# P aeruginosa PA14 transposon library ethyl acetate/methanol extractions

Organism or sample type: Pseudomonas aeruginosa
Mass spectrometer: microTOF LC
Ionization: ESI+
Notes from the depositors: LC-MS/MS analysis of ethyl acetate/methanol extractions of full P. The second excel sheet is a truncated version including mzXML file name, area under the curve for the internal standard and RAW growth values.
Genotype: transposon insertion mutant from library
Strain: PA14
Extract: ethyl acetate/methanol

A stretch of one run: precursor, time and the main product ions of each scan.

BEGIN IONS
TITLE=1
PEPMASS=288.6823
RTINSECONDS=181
110.071 100
178.134 41
223.157 40
251.151 22
206.128 13
70.063 11
116.071 10
224.157 9
111.073 7
93.046 7
181.062 5
83.054 5
86.099 4
166.096 4
130.062 3
179.112 3
218.132 3
138.128 3
270.197 3
193.127 3
202.125 3
95.065 3
END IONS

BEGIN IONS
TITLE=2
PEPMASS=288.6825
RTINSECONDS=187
178.135 100
110.072 70
223.154 34
251.151 24
224.167 13
116.071 12
234.127 12
179.137 11
108.053 9
173.115 8
70.069 8
184.145 8
270.292 8
93.047 7
111.071 7
135.089 7
271.191 7
202.108 7
117.058 6
157.115 6
211.138 6
199.062 6
END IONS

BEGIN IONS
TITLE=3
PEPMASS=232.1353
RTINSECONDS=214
232.137 100
175.064 68
147.066 25
146.059 23
176.069 20
189.082 12
188.075 9
230.155 9
91.057 7
144.079 7
162.059 7
168.922 7
166.824 6
134.948 6
128.063 6
148.074 5
160.069 5
174.055 5
END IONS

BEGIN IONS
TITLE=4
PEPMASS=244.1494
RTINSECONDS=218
159.070 100
184.078 52
198.092 48
175.066 38
130.062 32
210.092 32
172.079 29
199.071 27
174.060 24
186.062 21
242.145 20
211.091 18
154.070 16
162.054 16
200.062 16
202.122 16
137.044 14
146.060 14
173.089 14
197.097 14
132.076 13
144.064 13
END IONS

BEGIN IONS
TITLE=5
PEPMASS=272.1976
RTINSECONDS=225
159.072 100
184.074 66
172.078 35
270.182 27
160.077 26
186.094 17
147.071 14
185.086 12
175.066 11
133.023 10
198.088 10
162.051 10
188.084 9
119.081 9
174.064 9
200.107 9
185.159 8
145.053 8
156.086 8
158.060 8
187.107 8
130.066 8
END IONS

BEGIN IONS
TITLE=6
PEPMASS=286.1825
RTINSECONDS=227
286.183 100
175.064 51
159.069 50
184.076 40
188.065 34
212.121 29
198.098 27
202.099 25
270.193 24
172.073 21
162.051 19
199.102 19
186.056 18
185.085 16
83.054 15
174.052 14
171.033 14
201.082 13
176.062 12
92.051 12
147.071 11
183.083 11
END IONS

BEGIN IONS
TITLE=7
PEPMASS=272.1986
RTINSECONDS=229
272.202 100
159.065 63
270.193 51
184.075 23
147.071 22
175.062 19
172.074 18
185.081 16
186.095 13
132.047 11
85.064 10
220.047 10
162.051 9
202.104 9
228.148 9
229.198 9
160.090 8
188.080 8
214.028 8
105.033 8
130.062 8
146.075 8
END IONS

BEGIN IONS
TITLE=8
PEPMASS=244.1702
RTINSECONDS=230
244.172 100
159.069 71
184.075 32
172.074 32
175.069 31
199.065 26
200.075 21
160.068 19
186.062 18
146.053 16
158.058 15
242.149 14
188.071 9
117.058 8
181.088 8
174.083 7
202.068 6
170.067 6
130.062 5
208.074 5
145.052 5
185.089 5
END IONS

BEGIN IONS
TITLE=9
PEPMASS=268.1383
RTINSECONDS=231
184.078 100
159.065 42
185.081 32
168.078 24
95.084 24
172.090 24
198.088 23
173.090 22
212.121 21
174.055 20
182.075 19
186.079 19
199.067 18
250.133 18
84.091 17
145.060 17
160.069 17
193.100 17
252.153 15
193.038 14
197.080 14
236.106 9
END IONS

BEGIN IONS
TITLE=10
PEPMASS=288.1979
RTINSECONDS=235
288.194 100
270.186 91
159.069 85
286.182 81
198.092 42
184.073 34
202.087 18
172.074 17
158.060 16
160.079 16
176.071 15
175.057 14
185.084 13
271.192 13
130.070 12
186.057 12
188.075 11
146.056 11
183.073 10
196.070 9
214.122 9
254.151 9
END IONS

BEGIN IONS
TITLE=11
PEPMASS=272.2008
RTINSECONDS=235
272.200 100
159.067 70
184.076 39
270.185 37
172.076 34
185.083 25
158.060 15
186.087 14
175.067 11
160.080 11
132.080 10
188.085 9
179.061 8
146.060 7
197.080 7
173.076 7
198.084 7
170.059 6
189.074 6
214.118 6
177.037 5
202.078 5
END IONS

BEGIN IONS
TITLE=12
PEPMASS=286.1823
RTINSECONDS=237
286.180 100
198.090 67
159.068 51
175.060 44
184.075 41
172.076 40
186.089 33
185.080 24
160.076 20
158.054 15
162.055 13
212.109 13
174.056 12
200.107 11
176.063 11
188.070 10
171.068 9
199.082 9
270.184 9
132.047 8
146.064 8
148.078 8
END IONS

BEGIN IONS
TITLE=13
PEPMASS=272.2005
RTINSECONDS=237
272.202 100
270.185 58
159.068 45
184.075 30
172.076 19
175.063 15
168.084 11
198.095 9
185.085 9
173.078 8
160.071 7
229.179 5
176.068 5
155.156 5
186.084 4
188.067 4
199.081 4
211.138 4
158.052 3
92.063 3
171.071 3
191.060 3
END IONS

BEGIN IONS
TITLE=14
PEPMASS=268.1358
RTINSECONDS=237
184.077 100
185.085 42
159.064 40
168.078 28
183.066 15
154.071 12
174.056 11
197.078 11
199.059 11
236.105 11
77.034 11
158.060 11
164.111 10
211.101 10
237.111 10
176.071 10
188.067 10
200.107 10
140.068 9
213.078 9
177.045 9
173.107 8
END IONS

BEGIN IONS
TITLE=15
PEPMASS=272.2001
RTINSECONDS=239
272.200 100
270.185 51
172.075 51
184.075 48
159.066 40
185.082 13
168.082 11
160.071 10
186.086 9
175.069 7
173.087 6
188.072 6
199.090 4
130.069 4
182.102 4
132.069 3
198.094 3
255.107 3
183.085 3
202.059 3
213.115 3
144.034 3
END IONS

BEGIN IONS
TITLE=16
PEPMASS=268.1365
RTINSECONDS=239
184.074 100
159.068 52
185.080 49
172.079 47
174.062 28
198.094 28
199.069 23
168.078 19
252.092 18
226.083 18
251.142 17
94.030 16
158.068 16
173.014 16
196.070 16
213.115 16
170.067 15
183.075 15
186.093 15
202.114 15
176.088 14
210.102 14
END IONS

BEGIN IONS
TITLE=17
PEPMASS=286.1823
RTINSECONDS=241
286.180 100
159.070 46
198.089 35
175.060 29
160.073 26
184.075 24
186.064 23
188.072 22
172.079 21
158.062 19
162.056 19
185.085 14
214.121 13
146.060 13
202.099 13
212.095 11
183.077 11
174.053 10
156.087 9
176.073 9
137.074 8
210.093 8
END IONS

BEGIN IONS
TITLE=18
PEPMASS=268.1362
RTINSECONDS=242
184.074 100
159.067 53
172.079 27
186.090 21
185.078 17
168.085 17
212.098 12
158.061 11
188.058 10
143.041 8
199.062 8
131.074 8
170.059 8
199.918 8
200.107 8
187.011 7
213.078 7
177.045 7
160.069 7
173.085 7
178.039 7
196.070 6
END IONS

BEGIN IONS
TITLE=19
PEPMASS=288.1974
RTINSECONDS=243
288.198 100
286.180 41
175.062 28
159.068 23
184.076 17
198.089 15
162.056 11
158.061 10
172.078 9
146.060 9
160.076 7
174.057 6
183.067 6
176.069 5
187.087 5
186.082 5
228.141 4
147.067 4
240.137 4
189.086 3
128.063 3
188.072 3
END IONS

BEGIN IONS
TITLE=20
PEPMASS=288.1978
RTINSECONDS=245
288.195 100
286.183 44
159.068 24
175.060 19
184.073 16
198.088 12
188.067 11
160.070 8
162.055 8
183.069 7
172.074 6
240.140 6
185.079 6
199.095 5
200.103 5
191.051 4
130.069 4
214.121 4
186.077 3
270.183 3
271.176 3
212.105 3
END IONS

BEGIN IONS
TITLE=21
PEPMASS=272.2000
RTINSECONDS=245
272.202 100
159.068 54
270.186 47
172.076 32
184.075 25
185.081 15
186.087 14
175.063 13
173.081 6
198.095 6
160.073 5
229.172 5
212.104 4
156.084 4
168.078 4
146.060 4
132.076 3
133.067 3
166.060 3
123.114 3
170.054 3
174.076 3
END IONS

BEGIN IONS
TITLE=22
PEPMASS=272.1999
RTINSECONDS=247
272.200 100
270.185 63
159.066 40
172.076 34
184.076 27
186.089 15
185.082 12
160.071 10
175.063 9
198.090 9
229.175 8
188.076 7
173.080 6
158.062 5
168.084 5
144.072 5
170.059 4
162.057 4
171.061 3
106.074 3
145.060 3
216.099 3
END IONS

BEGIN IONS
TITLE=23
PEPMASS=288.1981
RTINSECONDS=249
288.198 100
159.069 38
286.183 29
184.075 24
198.092 21
175.063 18
186.083 18
158.058 14
160.074 13
146.059 12
189.080 11
162.055 10
185.079 8
188.072 8
199.096 7
202.086 6
172.074 5
174.061 5
176.069 5
197.080 4
173.084 4
183.069 4
END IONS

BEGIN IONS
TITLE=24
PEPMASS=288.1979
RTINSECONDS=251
288.196 100
286.181 36
159.068 34
184.077 27
175.065 25
198.089 19
162.053 13
186.062 12
172.074 12
183.067 12
160.072 11
158.062 8
212.109 8
188.071 7
189.079 7
185.079 7
176.067 6
199.090 6
174.053 6
130.065 5
163.062 5
146.056 5
END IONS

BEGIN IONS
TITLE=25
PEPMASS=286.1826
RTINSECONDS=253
286.181 100
159.069 46
198.093 42
184.076 35
175.064 30
186.080 20
183.068 18
158.063 17
199.096 15
226.121 14
172.078 11
185.083 11
176.073 10
156.079 10
147.069 9
212.103 9
284.195 8
173.076 7
162.056 7
188.071 6
146.056 6
163.061 5
END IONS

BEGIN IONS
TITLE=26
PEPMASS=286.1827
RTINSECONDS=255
286.181 100
159.068 54
198.090 50
184.076 43
175.063 33
172.075 24
162.054 23
158.058 20
183.068 18
188.068 15
199.099 13
174.057 13
146.060 12
186.064 9
212.109 9
268.178 9
240.138 9
185.083 8
202.087 7
156.083 7
145.047 6
147.067 6
END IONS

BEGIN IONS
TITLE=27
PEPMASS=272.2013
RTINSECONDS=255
272.201 100
270.186 38
184.075 38
159.068 31
172.076 20
185.083 15
186.087 8
175.061 5
198.093 4
168.083 4
160.073 4
158.057 4
173.081 3
188.067 3
146.057 2
162.052 2
199.097 1
145.046 1
170.053 1
144.044 1
176.073 1
147.070 1
END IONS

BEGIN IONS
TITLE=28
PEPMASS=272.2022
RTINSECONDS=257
272.200 100
270.184 48
159.069 42
184.077 32
172.077 27
185.083 27
175.063 9
160.070 9
186.087 7
198.093 4
173.077 4
158.062 4
146.059 3
168.083 3
147.069 3
162.051 3
199.094 2
188.072 2
174.060 2
182.093 2
187.092 1
202.089 1
END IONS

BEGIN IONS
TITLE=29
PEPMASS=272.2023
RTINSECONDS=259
272.201 100
159.068 36
184.076 35
270.185 31
172.076 27
185.083 18
175.062 9
186.088 8
168.081 6
160.070 5
198.090 4
173.081 4
146.058 4
147.069 3
158.057 3
188.074 2
200.095 2
162.057 2
130.067 2
199.098 1
156.081 1
145.056 1
END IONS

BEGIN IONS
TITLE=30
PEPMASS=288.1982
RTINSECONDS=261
288.197 100
159.068 47
286.180 43
198.092 26
184.075 20
172.074 16
175.063 15
162.054 11
158.058 11
186.080 10
188.070 8
160.074 7
183.069 6
176.067 6
199.098 6
185.082 5
240.141 4
173.084 4
146.057 4
174.055 4
212.109 3
213.114 3
END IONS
